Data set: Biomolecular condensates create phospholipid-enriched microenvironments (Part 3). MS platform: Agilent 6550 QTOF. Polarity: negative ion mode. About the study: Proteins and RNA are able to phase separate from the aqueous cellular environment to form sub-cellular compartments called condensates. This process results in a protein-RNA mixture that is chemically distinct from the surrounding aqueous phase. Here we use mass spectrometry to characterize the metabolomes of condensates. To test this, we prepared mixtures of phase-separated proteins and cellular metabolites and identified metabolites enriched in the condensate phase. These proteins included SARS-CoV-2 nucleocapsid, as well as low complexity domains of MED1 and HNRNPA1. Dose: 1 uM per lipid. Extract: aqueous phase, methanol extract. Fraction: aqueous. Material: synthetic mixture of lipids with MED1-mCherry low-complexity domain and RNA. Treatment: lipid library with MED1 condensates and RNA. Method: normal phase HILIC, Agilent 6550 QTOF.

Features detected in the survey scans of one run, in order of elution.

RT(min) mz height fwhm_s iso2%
9.20 454.000 2.9e4 21 -
9.20 493.069 1.9e4 8 -
9.20 333.032 1.8e4 16 -
9.20 303.001 1.4e4 6 -
9.20 225.011 1.2e4 39 -
9.20 285.995 1.1e4 5 -
9.20 435.001 9.9e3 14 -
9.20 431.010 9.1e3 8 -
9.20 297.158 8.8e3 24 -
9.20 266.022 7.0e3 8 -
9.20 314.012 6.9e3 6 -
9.20 138.020 6.7e3 7 -
9.20 555.015 6.7e3 13 -
9.20 531.019 6.6e3 9 -
9.21 186.975 3.9e4 90 -
9.21 247.057 3.0e4 11 -
9.21 419.032 2.0e4 52 -
9.21 317.034 1.8e4 11 -
9.21 338.009 1.7e4 20 -
9.21 334.016 1.6e4 55 -
9.21 352.048 1.6e4 23 -
9.21 349.919 1.5e4 13 -
9.21 435.082 1.5e4 58 -
9.21 620.927 1.3e4 10 -
9.21 358.054 1.1e4 21 -
9.21 192.912 1.1e4 26 -
9.21 281.249 1.0e4 26 -
9.21 131.007 9.9e3 8 -
9.21 231.001 9.8e3 8 -
9.21 257.139 9.1e3 27 -
9.21 206.017 8.7e3 26 -
9.21 225.146 8.3e3 26 -
9.21 443.013 8.1e3 16 -
9.21 139.014 7.5e3 5 -
9.21 224.022 7.5e3 6 -
9.21 414.026 7.3e3 7 -
9.21 452.015 6.8e3 6 -
9.21 384.012 6.4e3 12 -
9.23 61.988 3.2e4 116 -
9.23 195.906 3.1e4 93 -
9.23 352.216 2.9e4 87 -
9.23 258.921 2.7e4 20 -
9.23 493.078 2.1e4 12 -
9.23 260.088 2.0e4 8 -
9.23 304.115 2.0e4 30 -
9.23 474.842 2.0e4 7 -
9.23 396.865 1.9e4 7 -
9.23 419.174 1.9e4 59 -
9.23 265.146 1.7e4 65 -
9.23 272.885 1.6e4 26 -
9.23 290.006 1.6e4 19 -
9.23 324.918 1.3e4 30 -
9.23 467.140 1.2e4 16 -
9.23 447.026 1.1e4 25 -
9.23 34.968 1.1e4 27 -
9.23 345.146 1.0e4 6 -
9.23 375.005 9.4e3 6 -
9.23 297.244 8.9e3 25 -
9.23 269.212 8.8e3 7 -
9.23 429.013 8.7e3 17 -
9.23 227.093 8.5e3 4 -
9.23 383.012 8.2e3 14 -
9.23 276.932 8.1e3 15 -
9.23 185.117 8.1e3 26 -
9.23 204.993 8.1e3 18 -
9.23 622.924 8.1e3 5 -
9.23 215.679 8.0e3 12 -
9.23 381.013 7.9e3 24 -
9.23 453.008 7.9e3 20 -
9.23 181.026 7.8e3 21 -
9.23 236.104 7.5e3 7 -
9.24 331.026 3.2e4 8 -
9.24 275.050 2.5e4 27 -
9.24 430.835 2.5e4 6 -
9.24 208.935 2.4e4 7 -
9.24 335.901 2.3e4 9 -
9.24 345.041 1.9e4 27 -
9.24 352.858 1.7e4 7 -
9.24 116.035 1.6e4 11 -
9.24 374.016 1.5e4 60 -
9.24 235.923 1.4e4 53 -
9.24 307.156 1.4e4 50 -
9.24 353.211 1.4e4 8 -
9.24 260.956 1.4e4 53 -
9.24 306.908 1.4e4 47 -
9.24 497.157 1.3e4 27 -
9.24 279.195 1.3e4 26 -
9.24 131.945 1.2e4 52 -
9.24 143.074 1.2e4 52 -
9.24 199.098 1.1e4 25 -
9.24 201.051 1.1e4 5 -
9.24 215.067 1.1e4 9 -
9.24 473.022 1.1e4 14 -
9.24 463.015 8.9e3 18 -
9.24 282.027 8.3e3 10 -
9.24 126.093 7.8e3 5 -
9.24 182.016 7.6e3 5 -
9.26 387.024 3.4e4 34 -
9.26 104.035 1.9e4 4 -
9.26 275.165 1.8e4 67 -
